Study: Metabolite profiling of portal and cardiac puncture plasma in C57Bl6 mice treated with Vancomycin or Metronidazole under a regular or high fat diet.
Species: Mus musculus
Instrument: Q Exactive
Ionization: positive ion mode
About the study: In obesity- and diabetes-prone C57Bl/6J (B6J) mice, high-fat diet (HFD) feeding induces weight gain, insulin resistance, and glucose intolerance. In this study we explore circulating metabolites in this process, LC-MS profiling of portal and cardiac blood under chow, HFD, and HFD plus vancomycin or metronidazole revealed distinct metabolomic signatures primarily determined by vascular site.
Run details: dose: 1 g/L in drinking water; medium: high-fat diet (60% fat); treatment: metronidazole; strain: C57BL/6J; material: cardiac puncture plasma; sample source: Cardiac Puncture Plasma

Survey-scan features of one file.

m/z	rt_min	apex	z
94.045	8.88	6.5e5	-
90.525	8.88	3.9e5	-
111.540	8.88	2.2e5	-
102.535	8.88	1.7e5	-
158.026	8.88	9.6e5	1
99.531	8.88	3.9e5	-
584.854	8.88	2.6e5	-
152.946	8.89	7.3e5	-
193.973	8.89	6.2e5	-
185.097	8.89	1.9e5	-
126.989	8.90	5.4e5	-
214.916	8.90	3.3e5	-
232.927	8.90	3.3e5	-
125.020	8.90	2.1e5	-
170.957	8.90	2.0e5	-
628.377	8.90	1.4e6	2
200.067	8.90	6.0e5	-
129.978	8.90	4.5e5	-
296.968	8.90	3.4e5	-
282.903	8.90	2.1e5	-
280.991	8.90	2.1e5	-
323.215	8.91	7.4e5	-
273.953	8.91	5.1e5	-
345.197	8.91	3.4e5	-
103.038	8.91	1.8e5	-
176.127	8.91	2.0e5	-
240.179	8.92	2.7e5	-
248.147	8.92	2.1e6	1
168.015	8.92	8.1e5	-
255.942	8.92	6.0e5	-
173.200	8.92	2.6e5	-
115.122	8.92	1.9e5	-
162.123	8.93	1.1e6	-
160.057	8.93	1.9e5	-
640.234	8.93	1.8e5	-
90.054	8.93	2.7e5	-
111.039	8.94	1.8e6	-
102.033	8.94	1.3e6	-
220.933	8.94	2.3e5	-
430.300	8.94	2.2e5	-
195.122	8.94	8.2e5	-
629.380	8.94	3.7e5	-
171.005	8.95	3.1e5	-
239.147	8.95	2.5e5	-
84.959	8.96	2.3e6	-
185.022	8.96	1.7e6	-
141.065	8.96	1.6e6	1
243.181	8.96	9.9e5	2
118.064	8.96	2.6e5	-
100.075	8.97	2.1e5	-
176.164	8.98	9.7e5	1
245.074	8.98	2.9e5	-
341.289	8.99	5.3e5	-
606.366	8.99	3.9e5	1
142.026	8.99	2.1e5	-
173.078	9.00	4.3e5	-
139.097	9.02	1.8e5	-
650.892	9.02	6.4e5	2
650.391	9.04	1.2e6	-
606.867	9.07	2.4e5	-
120.086	9.07	1.9e5	-
141.071	9.08	4.1e5	-
258.142	9.09	2.5e5	-
219.205	9.09	1.7e5	-
156.041	9.10	1.8e6	-
273.119	9.10	8.1e5	-
202.038	9.10	2.6e5	-
491.302	9.10	2.0e5	-
114.091	9.10	2.0e5	-
294.211	9.11	5.0e5	-
158.039	9.11	1.7e5	-
121.093	9.11	1.7e5	-
276.201	9.13	1.7e6	1
628.879	9.13	3.1e5	2
672.905	9.14	6.0e5	2
145.169	9.14	2.2e5	-
81.017	9.14	2.2e5	-
159.123	9.16	1.4e6	-
161.139	9.17	1.3e6	-
141.113	9.17	2.7e5	-
102.127	9.17	2.7e6	-
672.404	9.17	8.2e5	-
278.217	9.18	3.3e5	1
161.139	9.19	2.6e6	1
243.181	9.19	2.9e5	-
122.546	9.22	5.7e5	-
111.039	9.22	5.6e5	-
229.117	9.22	4.0e5	1
173.078	9.23	3.4e5	-
102.127	9.24	2.6e6	-
174.134	9.25	6.1e5	-
274.185	9.25	1.9e5	-
241.029	9.27	9.4e5	-
140.606	9.27	6.5e5	-
650.892	9.27	2.1e5	2
104.106	9.27	6.9e5	1
84.959	9.27	5.7e5	-
204.122	9.27	4.3e5	1
279.202	9.27	4.6e5	1
95.060	9.27	2.4e5	-
